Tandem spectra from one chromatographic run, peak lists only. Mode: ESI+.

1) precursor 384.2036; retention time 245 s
384.2015:100.00%; 382.2044:9.60%; 381.6959:15.48%

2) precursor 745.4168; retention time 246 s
745.4169:100.00%

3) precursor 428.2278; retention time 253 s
428.2269:100.00%; 425.7238:6.02%

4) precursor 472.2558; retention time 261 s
472.2556:100.00%; 470.7483:3.32%; 470.2432:4.29%; 469.7444:5.29%; 469.2470:8.11%; 240.1158:3.69%; 221.1380:2.82%; 177.1120:3.99%; 144.0754:4.07%; 133.0871:6.24%

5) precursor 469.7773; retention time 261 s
303.1169:46.71%; 221.1406:44.78%; 189.0468:51.35%; 177.1120:58.70%; 133.0887:100.00%

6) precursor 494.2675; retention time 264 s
494.2679:100.00%; 492.2659:5.06%; 491.7640:5.00%; 491.2660:4.72%; 469.2451:2.98%; 177.1125:3.63%; 144.0772:4.51%; 133.0858:4.87%

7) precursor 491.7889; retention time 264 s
321.1200:37.45%; 262.1223:36.46%; 240.1093:54.49%; 233.0712:44.13%; 177.1108:76.57%; 166.0888:41.13%; 144.0800:51.50%; 133.0866:100.00%

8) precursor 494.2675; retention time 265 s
494.2665:100.00%; 492.7544:4.01%; 491.7614:8.17%; 491.2696:6.90%; 177.1136:6.05%; 144.0775:4.31%; 133.0883:5.38%

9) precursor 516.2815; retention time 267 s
516.2819:100.00%; 514.2787:3.27%; 513.7695:6.93%; 513.2694:5.31%; 199.0979:2.48%; 189.0410:2.42%; 177.1145:3.70%; 133.0884:3.03%

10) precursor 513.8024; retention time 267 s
331.1707:24.49%; 277.0875:24.71%; 265.1622:25.18%; 240.1126:32.42%; 221.1402:27.04%; 188.1028:36.83%; 177.1125:60.61%; 144.0755:100.00%; 133.0866:92.11%

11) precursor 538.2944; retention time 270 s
538.2933:100.00%; 535.7878:4.21%; 535.2881:3.21%; 277.0966:2.48%; 177.1160:1.90%; 166.0882:3.77%; 144.0795:4.38%; 133.0862:5.11%

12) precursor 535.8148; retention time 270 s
513.2814:37.86%; 177.1117:100.00%; 144.0768:39.43%; 133.0871:54.78%

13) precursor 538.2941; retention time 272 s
538.2935:100.00%; 536.2733:5.60%; 535.2794:8.31%; 166.0914:6.26%; 133.0856:7.20%

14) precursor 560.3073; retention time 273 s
560.3074:100.00%; 557.8001:3.75%; 557.3049:3.41%; 166.0886:2.96%; 144.0789:5.44%; 133.0863:3.36%

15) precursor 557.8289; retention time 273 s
188.1033:43.38%; 177.1102:75.00%; 166.0900:41.55%; 144.0770:48.90%; 134.0919:54.39%; 133.0864:100.00%

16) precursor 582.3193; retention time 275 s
582.3198:100.00%; 580.3151:2.78%; 579.8145:3.89%; 579.3111:4.43%; 277.0952:1.98%; 188.1024:2.42%; 177.1113:2.61%; 166.0897:4.40%; 144.0746:4.53%; 133.0865:5.59%

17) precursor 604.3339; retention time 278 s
604.3344:100.00%; 601.8228:3.11%; 601.3274:4.95%; 188.1013:2.52%; 177.1132:4.66%; 166.0910:2.52%; 144.0756:5.61%; 133.0869:4.26%

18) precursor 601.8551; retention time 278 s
221.1363:53.24%; 177.1124:100.00%; 166.0927:53.64%; 144.0794:78.24%; 133.0865:77.02%

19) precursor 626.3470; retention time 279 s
626.3484:100.00%; 624.3420:4.27%; 177.1134:2.69%; 166.0900:3.86%; 144.0777:3.52%; 133.0861:6.49%

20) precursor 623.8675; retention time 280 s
221.1380:52.34%; 188.1049:44.04%; 177.1130:91.36%; 166.0903:82.32%; 144.0768:63.53%; 133.0863:100.00%

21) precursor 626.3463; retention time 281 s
626.3430:100.00%; 623.8362:7.92%; 623.3408:4.28%; 177.1152:5.47%; 166.0871:9.90%; 144.0770:6.64%; 133.0884:8.70%

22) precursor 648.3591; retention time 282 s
648.3598:100.00%; 646.3511:4.38%; 232.1222:4.87%; 221.1389:6.51%; 188.1009:6.26%; 177.1118:5.65%; 144.0746:7.26%; 133.0883:3.99%

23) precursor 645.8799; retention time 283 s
221.1377:43.33%; 210.1161:33.42%; 188.1038:36.25%; 177.1123:76.22%; 166.0891:88.96%; 144.0748:81.30%; 133.0855:100.00%

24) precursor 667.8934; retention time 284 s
188.0986:33.33%; 177.1143:57.18%; 166.0890:57.18%; 144.0760:24.30%; 133.0873:100.00%

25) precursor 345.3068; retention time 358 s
241.2377:3.68%; 240.2307:11.46%; 227.2188:15.30%; 226.2162:100.00%

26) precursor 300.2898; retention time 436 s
300.2898:100.00%; 104.0710:17.83%

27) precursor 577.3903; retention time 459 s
577.3900:100.00%; 357.2172:4.07%

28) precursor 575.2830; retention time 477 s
575.2830:100.00%; 456.3315:3.63%; 455.3302:10.63%

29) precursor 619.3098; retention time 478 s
619.3085:100.00%; 539.3459:2.03%; 515.3525:2.02%; 500.3628:2.34%; 499.3590:7.89%

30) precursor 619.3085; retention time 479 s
619.3085:100.00%; 540.3661:0.59%; 539.3500:1.64%; 501.3668:1.04%; 500.3615:2.10%; 499.3596:6.84%

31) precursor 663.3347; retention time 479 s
663.3348:100.00%; 583.3681:1.17%; 563.4017:1.91%; 561.3884:1.01%; 544.3899:1.99%; 543.3855:4.88%

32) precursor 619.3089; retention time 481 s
619.3071:100.00%; 539.3466:3.03%; 500.3587:4.05%; 499.3609:8.03%

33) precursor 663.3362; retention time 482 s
663.3358:100.00%; 563.4004:1.50%; 544.3843:2.21%; 543.3817:6.19%; 133.0852:2.47%

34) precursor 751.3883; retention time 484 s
751.3859:100.00%; 652.4633:2.64%; 651.4543:4.59%; 650.4393:2.79%; 649.4435:2.23%; 631.4446:2.46%

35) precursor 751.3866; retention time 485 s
751.3837:100.00%; 651.4526:8.59%; 650.4468:7.12%; 649.4395:4.23%

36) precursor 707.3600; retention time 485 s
707.3604:100.00%; 607.4269:4.25%; 605.4166:5.69%; 133.0847:6.46%

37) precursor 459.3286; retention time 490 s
459.3273:100.00%; 415.1767:6.21%; 355.3391:10.19%; 354.3357:26.68%

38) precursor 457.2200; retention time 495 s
457.2210:100.00%; 455.2867:1.91%; 377.2657:4.75%; 354.3371:2.74%; 144.9309:2.05%; 142.9399:19.04%

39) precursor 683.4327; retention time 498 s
683.4321:100.00%

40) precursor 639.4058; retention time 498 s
639.4068:100.00%; 553.3053:4.00%

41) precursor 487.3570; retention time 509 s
487.3597:100.00%

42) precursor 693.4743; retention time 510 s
693.4736:100.00%; 284.2661:1.85%

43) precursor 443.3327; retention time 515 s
443.3315:100.00%; 340.3195:8.03%; 283.2599:11.96%

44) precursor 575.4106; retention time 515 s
575.4102:100.00%; 573.4074:3.45%

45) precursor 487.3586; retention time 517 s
487.3583:100.00%

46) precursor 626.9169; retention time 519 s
377.2148:71.19%; 333.1855:49.68%; 255.2296:39.55%; 221.1366:41.77%; 188.1035:35.77%; 177.1137:100.00%; 166.0891:80.71%; 144.0766:59.47%; 133.0877:83.54%

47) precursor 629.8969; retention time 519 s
629.8956:100.00%; 627.3958:8.73%; 377.2103:10.71%; 333.1841:7.59%; 255.2295:10.66%; 177.1125:10.30%; 133.0851:16.80%

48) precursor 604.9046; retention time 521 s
377.2167:41.97%; 333.1885:49.10%; 289.1585:52.39%; 245.1378:32.74%; 177.1129:76.17%; 166.0871:54.79%; 144.0748:36.01%; 133.0856:100.00%

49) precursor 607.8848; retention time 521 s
607.8863:100.00%; 605.4209:15.66%; 333.1848:5.95%; 177.1150:5.25%; 144.0777:6.34%; 133.0854:14.77%

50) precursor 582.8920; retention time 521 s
419.2266:35.86%; 377.2124:34.18%; 333.1901:31.64%; 289.1634:41.75%; 265.1673:29.42%; 255.2322:33.33%; 221.1385:34.74%; 199.0924:56.30%; 188.1027:45.65%; 178.1163:38.09%; 177.1115:74.80%; 166.0896:37.52%; 144.0771:94.97%; 134.0913:41.75%; 133.0860:100.00%

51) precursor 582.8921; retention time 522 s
421.2475:29.52%; 377.2144:32.45%; 333.1920:44.38%; 289.1625:38.77%; 221.1399:38.77%; 188.1062:28.05%; 177.1113:99.27%; 166.0914:28.54%; 144.0748:100.00%; 133.0886:90.48%; 124.0805:27.32%

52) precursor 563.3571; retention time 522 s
563.3568:100.00%; 561.3942:13.59%; 560.8534:3.63%; 427.2025:1.76%; 378.2101:1.76%; 377.2109:2.70%; 333.1875:2.18%; 289.1609:3.74%; 177.1144:2.42%; 166.0904:2.76%; 144.0786:4.74%; 133.0871:4.09%

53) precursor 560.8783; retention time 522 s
427.2101:18.05%; 421.2429:22.40%; 377.2184:42.55%; 333.1810:35.18%; 289.1642:34.25%; 227.2393:14.62%; 221.1395:25.68%; 188.1011:32.42%; 178.1198:22.00%; 177.1117:80.13%; 166.0933:16.47%; 144.0775:41.89%; 133.0866:100.00%

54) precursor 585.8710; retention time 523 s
585.8707:100.00%; 427.2109:7.48%; 333.1878:8.53%; 144.0745:7.60%

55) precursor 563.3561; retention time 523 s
563.3566:100.00%; 561.3953:12.51%; 560.3411:2.47%; 399.2716:2.57%; 377.2151:4.12%; 333.1873:5.32%; 289.1643:2.83%; 188.1005:2.81%; 177.1121:5.16%; 166.0908:3.57%; 144.0771:2.15%; 133.0865:6.40%

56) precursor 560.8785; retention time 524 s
421.2497:25.24%; 419.2253:21.45%; 377.2149:59.13%; 375.1931:25.44%; 333.1856:47.29%; 289.1637:25.66%; 221.1417:22.05%; 188.1016:29.47%; 178.1185:24.45%; 177.1107:46.90%; 175.0988:37.67%; 166.0890:35.06%; 144.0773:55.13%; 133.0860:100.00%

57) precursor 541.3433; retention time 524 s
541.3436:100.00%; 538.8260:4.64%; 538.3411:1.32%; 525.2927:1.71%; 463.2425:1.28%; 457.2999:1.53%; 429.2746:1.23%; 385.2617:1.63%; 377.2148:2.15%; 375.1946:1.28%; 340.3208:2.08%; 333.1824:4.40%; 309.1855:1.30%; 289.1633:2.63%; 188.1031:1.65%; 177.1131:4.75%; 166.0902:1.58%; 144.0780:3.17%; 133.0870:2.29%; 122.0628:1.69%

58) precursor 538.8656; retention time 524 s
525.2864:31.64%; 419.2276:29.37%; 393.2054:29.88%; 385.2570:26.32%; 377.2114:47.09%; 375.1973:37.96%; 340.3225:38.23%; 333.1842:73.14%; 331.1678:29.37%; 221.1370:91.41%; 210.1164:43.55%; 188.1030:32.40%; 177.1126:100.00%; 166.0899:56.45%; 144.0789:78.71%; 133.0881:83.30%

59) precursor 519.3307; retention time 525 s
519.3299:100.00%; 517.3663:10.61%; 516.8279:3.00%; 507.2717:2.10%; 421.2458:2.48%; 419.2340:2.85%; 399.2740:1.76%; 378.2084:1.64%; 377.2145:2.99%; 359.2072:1.80%; 333.1857:5.11%; 290.1674:2.08%; 289.1643:3.85%; 221.1362:3.23%; 188.1028:2.40%; 177.1112:5.29%; 166.0916:2.83%; 162.9868:2.31%; 160.9747:1.77%; 144.0758:2.76%; 133.0864:9.59%; 102.0704:2.10%

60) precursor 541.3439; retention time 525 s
541.3431:100.00%; 538.3357:3.81%; 377.2167:3.16%; 375.1939:1.98%; 341.3228:1.68%; 340.3197:9.75%; 333.1907:2.96%; 289.1633:2.23%; 283.2580:2.12%; 177.1101:3.84%; 166.0919:3.07%; 144.0768:6.13%; 133.0854:6.57%

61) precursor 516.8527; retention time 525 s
481.2745:15.23%; 435.2224:15.03%; 419.2261:14.60%; 413.2872:22.90%; 377.2169:27.73%; 375.1997:11.03%; 333.1861:40.97%; 289.1594:26.37%; 221.1413:21.33%; 188.1003:23.22%; 177.1135:53.03%; 166.0918:44.53%; 155.0983:17.96%; 144.0786:50.93%; 133.0865:100.00%; 117.0898:11.13%

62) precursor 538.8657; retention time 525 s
525.2921:22.90%; 421.2468:26.27%; 385.2515:34.25%; 377.2183:36.96%; 341.3235:47.49%; 340.3199:88.67%; 333.1889:26.88%; 331.1743:27.32%; 283.2628:34.45%; 221.1405:36.13%; 188.1005:29.20%; 177.1122:70.80%; 166.0905:35.91%; 155.0964:24.16%; 144.0783:73.34%; 133.0846:100.00%

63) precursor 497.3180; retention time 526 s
497.3168:100.00%; 494.8082:3.50%; 494.3132:4.15%; 481.2575:4.80%; 479.2437:3.90%; 463.2369:3.96%; 421.2456:2.97%; 419.2283:2.97%; 378.2138:2.97%; 377.2167:9.16%; 375.2003:3.11%; 334.1878:4.61%; 333.1849:11.53%; 331.1729:4.29%; 289.1573:9.30%; 221.1417:4.92%; 177.1134:9.86%; 144.0763:8.65%; 133.0871:18.12%; 102.0692:3.48%

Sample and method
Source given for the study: Homo sapiens
Instrument: maXis
Health: no asthma
Material: child mattress dust
Project: Mattress Dust
Keywords: asthma
